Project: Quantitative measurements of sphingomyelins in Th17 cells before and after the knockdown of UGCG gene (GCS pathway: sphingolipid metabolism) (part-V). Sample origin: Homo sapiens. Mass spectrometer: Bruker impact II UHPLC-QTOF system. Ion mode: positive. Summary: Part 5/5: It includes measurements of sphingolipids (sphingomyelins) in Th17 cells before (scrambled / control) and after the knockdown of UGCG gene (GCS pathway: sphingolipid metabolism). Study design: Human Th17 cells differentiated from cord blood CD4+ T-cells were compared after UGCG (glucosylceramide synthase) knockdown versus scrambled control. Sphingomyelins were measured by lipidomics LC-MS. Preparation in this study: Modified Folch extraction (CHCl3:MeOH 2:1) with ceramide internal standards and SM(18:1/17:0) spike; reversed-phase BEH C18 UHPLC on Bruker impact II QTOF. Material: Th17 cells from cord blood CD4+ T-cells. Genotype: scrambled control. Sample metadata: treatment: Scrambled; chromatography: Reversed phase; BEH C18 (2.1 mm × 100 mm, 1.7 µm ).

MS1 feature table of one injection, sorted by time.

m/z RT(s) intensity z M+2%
610.537 397 3.5e3 - -
313.271 397 2.7e3 - -
852.582 397 2.2e3 1 -
698.506 397 1.8e3 1 -
673.475 397 1.6e3 - -
778.570 397 1.4e3 1 -
593.449 397 1.3e3 - -
620.436 397 1.1e3 - -
833.613 397 9.4e2 2 -
495.234 397 8.8e2 - -
659.482 397 1.2e3 - -
876.548 397 1.1e3 - -
695.482 397 9.7e2 - -
431.239 397 8.9e2 - -
587.363 397 8.7e2 - -
967.311 398 2.4e3 1 53
750.537 398 2.4e3 1 -
966.310 398 2.2e3 - -
674.488 398 9.5e2 - -
226.104 398 8.5e2 - -
667.521 398 8.4e2 - -
418.046 398 7.8e2 - -
836.607 398 2.3e3 - -
815.558 398 1.4e3 - -
711.528 398 1.1e3 - -
970.711 398 1.1e3 - -
792.547 399 3.1e3 - -
798.633 399 2.7e3 1 -
683.498 399 1.1e3 - -
651.448 399 1.0e3 - -
769.542 399 9.1e2 - -
662.569 399 9.1e2 - -
804.604 399 8.8e2 - -
840.643 399 5.8e3 1 18
786.304 399 5.0e3 1 56
946.567 399 3.7e3 1 -
590.548 399 2.6e3 - -
610.422 399 2.2e3 1 58
591.552 399 1.7e3 - -
666.503 399 1.6e3 - -
603.380 399 1.5e3 1 57
894.554 399 1.2e3 1 -
289.255 399 8.1e2 - -
705.560 400 5.7e3 1 -
574.537 400 3.1e3 1 58
600.552 400 1.6e3 - -
822.597 400 1.2e3 - -
837.611 400 1.2e3 - -
789.469 400 1.1e3 1 -
447.344 400 7.6e2 - -
878.581 400 5.1e3 1 18
726.538 400 1.9e3 1 -
962.540 400 1.7e3 1 -
908.706 400 1.4e3 1 -
840.569 400 1.3e3 - -
854.580 400 1.1e3 - -
909.546 400 9.0e2 - -
558.485 401 1.7e3 1 -
473.396 401 1.2e3 - -
725.553 401 1.1e3 - -
868.542 401 1.1e3 - -
700.521 401 1.1e3 - -
918.520 401 1.1e3 - -
569.496 401 1.0e3 - -
637.463 401 9.1e2 - -
701.527 401 8.4e2 - -
363.074 401 7.8e2 - -
824.518 401 3.9e3 1 59
671.461 401 3.8e3 1 -
655.490 401 2.8e3 1 -
866.659 401 1.8e3 1 -
936.525 401 1.4e3 1 -
720.526 401 1.3e3 - -
545.455 401 1.3e3 - -
698.590 401 9.3e2 - -
275.256 401 8.6e2 - -
823.601 401 8.0e2 - -
623.498 402 1.9e3 1 -
692.517 402 1.0e3 - -
734.647 402 8.2e2 - -
747.538 402 7.8e2 - -
920.552 402 2.3e3 1 -
776.556 402 2.2e3 1 -
537.485 402 9.2e2 - -
807.631 402 8.9e2 - -
833.647 403 3.3e3 1 22
639.472 403 3.0e3 1 -
955.730 403 2.8e3 1 41
939.756 403 2.1e3 1 -
873.585 403 9.7e2 - -
739.523 403 9.6e2 - -
306.036 403 9.2e2 - -
352.244 403 8.8e2 - -
798.538 403 8.3e2 - -
882.759 403 8.2e2 - -
270.314 403 7.8e2 - -
824.650 403 7.6e2 - -
273.007 403 1.1e3 - -
849.619 403 1.0e3 - -
303.287 403 9.4e2 - -
326.207 404 1.4e3 - -
929.715 404 1.1e3 1 -
241.886 404 7.7e2 - -
892.671 404 7.7e2 - -
633.580 404 2.8e3 1 -
913.742 404 9.0e2 - -
529.459 405 2.7e3 1 -
837.681 405 2.3e3 1 -
705.505 405 2.0e3 1 -
567.414 405 1.5e3 - -
684.573 405 1.2e3 - -
608.469 405 8.0e2 - -
799.245 405 1.8e3 1 60
604.503 405 1.2e3 - -
566.549 405 9.2e2 - -
777.579 405 7.9e2 - -
760.461 405 7.8e2 - -
548.538 406 2.5e3 1 -
588.531 406 1.6e3 - -
659.594 406 1.0e3 - -
779.148 406 9.6e2 - -
786.248 406 9.0e2 - -
284.293 406 8.8e2 - -
803.572 406 8.1e2 - -
716.553 406 1.8e3 - -
619.468 406 1.3e3 - -
333.298 406 7.5e2 - -
647.546 407 4.0e3 1 22
714.586 407 1.9e3 1 -
717.559 407 1.8e3 - -
806.503 407 1.5e3 1 -
858.518 407 1.5e3 1 -
742.279 407 1.4e3 - -
635.458 407 1.3e3 - -
875.468 407 1.3e3 - -
830.469 407 1.2e3 - -
371.315 407 1.2e3 - -
775.593 407 1.2e3 - -
743.278 407 1.1e3 - -
744.276 407 1.1e3 - -
760.542 407 1.1e3 - -
794.640 407 1.1e3 1 -
667.510 407 1.1e3 - -
331.266 407 8.4e2 - -
384.332 407 8.0e2 - -
735.517 407 7.9e2 - -
631.572 407 5.6e3 1 -
784.522 407 4.1e3 1 26
808.487 407 2.9e3 1 46
867.500 407 1.9e3 - -
846.443 407 1.5e3 1 71
589.457 407 9.5e2 - -
926.504 407 8.9e2 - -
672.522 407 8.5e2 - -
738.542 407 8.2e2 - -
591.427 407 7.9e2 - -
733.537 408 2.0e3 - -
869.502 408 1.4e3 - -
712.604 408 9.6e2 - -
709.510 408 9.0e2 - -
853.484 408 9.0e2 - -
511.145 408 8.7e2 - -
543.339 408 8.3e2 - -
889.483 408 8.0e2 - -
818.186 408 7.9e2 - -
513.143 408 7.7e2 - -
471.205 408 7.6e2 - -
276.195 408 7.6e2 - -
466.251 408 7.5e2 - -
742.533 408 3.1e3 1 22
605.432 408 1.7e3 - -
690.621 408 1.4e3 - -
579.532 408 1.3e3 - -
718.567 408 9.5e2 - -
615.453 408 9.5e2 - -
819.185 408 9.0e2 - -
828.645 408 7.9e2 - -
532.382 409 8.2e2 - -
406.242 409 7.7e2 - -
288.217 409 7.6e2 - -
577.457 410 1.8e3 1 -
707.465 410 1.4e3 - -
556.527 410 8.5e2 - -
695.497 410 8.5e2 - -
683.498 410 4.9e3 1 17
593.432 410 4.4e3 1 20
662.570 410 2.9e3 1 -
301.139 410 2.8e3 - -
667.523 410 2.4e3 1 -
761.613 410 1.9e3 - -
794.564 410 1.7e3 1 -
745.637 410 1.4e3 - -
530.512 410 1.3e3 - -
690.541 410 1.2e3 - -
535.467 410 1.0e3 - -
717.587 410 1.0e3 - -
728.599 410 9.6e2 - -
694.463 410 9.1e2 - -
431.239 410 9.0e2 - -
551.440 410 8.8e2 - -
494.454 410 8.6e2 - -
802.628 411 2.9e3 1 -
447.344 411 1.0e3 - -
513.486 411 9.0e2 - -
757.634 411 1.1e3 - -
587.364 411 7.8e2 - -
307.032 412 2.1e3 - -
835.234 412 7.6e2 - -
562.250 412 2.7e3 1 79
519.294 412 1.6e3 - -
517.293 412 1.6e3 - -
585.243 412 1.5e3 - -
824.611 412 9.8e2 - -
308.051 412 8.5e2 - -
528.172 412 8.0e2 - -
577.212 413 1.1e3 - -
636.638 413 8.9e2 - -
411.397 413 8.0e2 - -
289.255 413 7.7e2 - -
814.684 413 2.1e3 - -
721.588 413 1.0e3 - -
393.293 413 9.0e2 - -
270.314 413 7.6e2 - -
690.600 414 1.1e3 - -
745.538 414 8.8e2 - -
453.194 414 7.6e2 - -
798.597 414 3.9e3 1 18
1040.326 414 1.7e3 1 88
742.616 414 1.1e3 - -
684.469 414 1.0e3 - -
826.666 414 9.4e2 1 -
819.186 414 8.6e2 - -
719.521 415 2.8e3 1 -
821.597 415 8.4e2 - -
638.651 415 8.3e2 - -
638.569 415 5.4e3 1 19
643.525 415 5.1e3 - -
799.666 415 5.0e3 1 28
646.595 415 2.0e3 1 -
698.591 415 1.3e3 1 -
683.463 415 1.2e3 - -
623.617 415 1.2e3 - -
627.485 415 9.4e2 - -
275.256 415 8.0e2 - -
339.287 416 3.1e3 1 -
565.456 416 1.7e3 1 -
509.490 416 1.6e3 - -
549.483 416 1.5e3 - -
310.912 416 8.4e2 - -
414.068 416 8.1e2 - -
675.493 416 4.3e3 1 22
654.564 416 2.3e3 - -
770.600 416 1.5e3 - -
577.516 417 5.1e3 1 -
399.324 417 3.0e3 1 -
657.449 417 2.7e3 1 56
644.528 417 2.5e3 - -
701.509 417 2.4e3 - -
595.527 417 2.1e3 1 -
786.574 417 1.3e3 1 -
774.562 417 8.1e2 - -
484.383 417 7.9e2 - -
619.446 417 1.7e3 - -
341.304 417 9.7e2 - -
651.530 417 8.8e2 - -
756.631 418 2.0e3 1 -
831.689 418 1.2e3 1 -
703.508 418 1.1e3 - -
751.533 418 8.3e2 - -
557.443 418 8.0e2 - -
860.323 418 3.0e3 1 69
951.480 418 2.9e3 1 92
831.351 418 2.8e3 1 46
866.523 418 2.4e3 1 51
667.504 418 2.1e3 1 -
829.352 418 2.0e3 1 -
933.471 418 1.6e3 1 79
793.340 418 1.5e3 1 -
797.443 418 1.5e3 1 -
680.580 418 1.3e3 - -
695.556 418 1.2e3 - -
865.326 418 9.1e2 - -
774.539 418 8.8e2 - -
220.892 418 8.6e2 - -
832.410 419 5.2e3 1 60
1054.641 419 3.7e3 1 65
752.554 419 3.1e3 1 -
777.415 419 2.7e3 1 58
829.446 419 2.0e3 1 86
782.466 419 1.9e3 1 55
655.565 419 1.8e3 1 -
791.561 419 1.8e3 - -
869.679 419 1.7e3 - -
937.466 419 1.5e3 1 41
833.319 419 1.4e3 - -
569.508 419 1.4e3 - -
805.446 419 1.4e3 - -
833.463 419 1.3e3 - -
777.366 419 1.3e3 1 63
839.336 419 1.2e3 - -
919.457 419 1.1e3 - -
894.690 419 1.1e3 - -
893.480 419 1.0e3 - -
840.480 419 9.6e2 - -
841.336 419 9.4e2 - -
804.607 419 9.4e2 - -
778.568 419 9.1e2 - -
669.438 419 8.8e2 - -
535.506 419 8.5e2 - -
839.487 419 8.4e2 - -
575.498 419 1.3e3 - -
791.432 419 9.4e2 - -
1118.561 419 8.9e2 - -
867.326 419 8.6e2 - -
832.327 419 7.9e2 - -
782.602 420 1.9e3 1 -
706.590 420 1.6e3 - -
894.690 420 1.1e3 - -
795.339 420 8.8e2 - -
681.582 420 8.4e2 - -
706.504 420 8.3e2 - -
595.444 420 8.3e2 - -
485.300 420 7.7e2 - -
704.574 420 5.1e3 - -
972.728 420 3.7e3 1 24
868.675 420 3.1e3 - -
954.717 420 1.5e3 1 -
637.467 420 9.2e2 - -
476.315 420 8.9e2 - -
439.379 420 8.7e2 - -
688.517 420 8.2e2 - -
685.516 421 2.4e3 1 -
705.563 421 2.2e3 - -
592.477 421 2.1e3 - -
758.598 421 1.2e3 - -
838.623 421 1.1e3 - -
994.710 421 1.1e3 - -
610.450 421 9.1e2 - -
754.545 421 7.5e2 - -
664.584 421 1.7e3 1 -
727.525 421 1.6e3 1 -
669.541 421 1.1e3 - -
346.153 422 8.3e2 - -
688.196 422 8.3e2 - -
307.032 422 2.1e3 - -
566.402 422 8.6e2 - -
549.483 422 7.5e2 - -
732.585 423 4.1e3 1 -
747.553 423 2.6e3 1 -
966.221 423 1.7e3 1 75
726.620 423 9.9e2 - -
591.400 423 9.4e2 - -
760.540 423 8.0e2 - -
425.397 423 7.8e2 - -
602.570 423 2.7e3 1 -
946.714 423 1.6e3 1 -
957.745 423 9.3e2 1 -
941.771 423 8.9e2 - -
704.513 423 8.3e2 - -
812.610 423 8.1e2 - -
873.263 424 3.9e3 1 71
628.599 424 3.3e3 1 -
589.403 424 1.5e3 - -
646.609 424 1.4e3 1 -
711.532 424 1.3e3 - -
284.329 424 8.0e2 - -
708.487 424 7.7e2 - -
668.592 424 2.6e3 1 -
797.625 424 1.4e3 1 -
708.529 424 1.1e3 - -
928.700 424 9.1e2 - -
476.315 424 8.6e2 - -
771.607 424 7.7e2 - -
706.573 425 4.3e3 1 -
813.597 425 3.3e3 1 27
790.556 425 3.0e3 - -
684.566 425 2.1e3 1 -
816.297 425 1.0e3 - -
445.118 425 9.0e2 - -
398.339 425 1.8e3 - -
623.454 426 5.1e3 1 47
851.636 426 3.1e3 1 -
414.267 426 1.4e3 - -
903.648 426 1.3e3 1 -
582.426 426 1.2e3 1 -
971.632 426 9.0e2 - -
812.541 426 8.9e2 - -
779.558 426 8.6e2 - -
934.614 426 8.3e2 - -
258.277 426 7.7e2 - -
875.603 426 3.0e3 1 44
637.492 426 2.5e3 1 -
732.605 426 2.0e3 1 -
520.506 426 1.5e3 - -
599.538 426 1.4e3 - -
529.459 426 1.2e3 - -
600.541 426 9.8e2 - -
741.640 426 9.4e2 - -
302.285 426 8.3e2 - -
787.582 427 1.9e3 - -
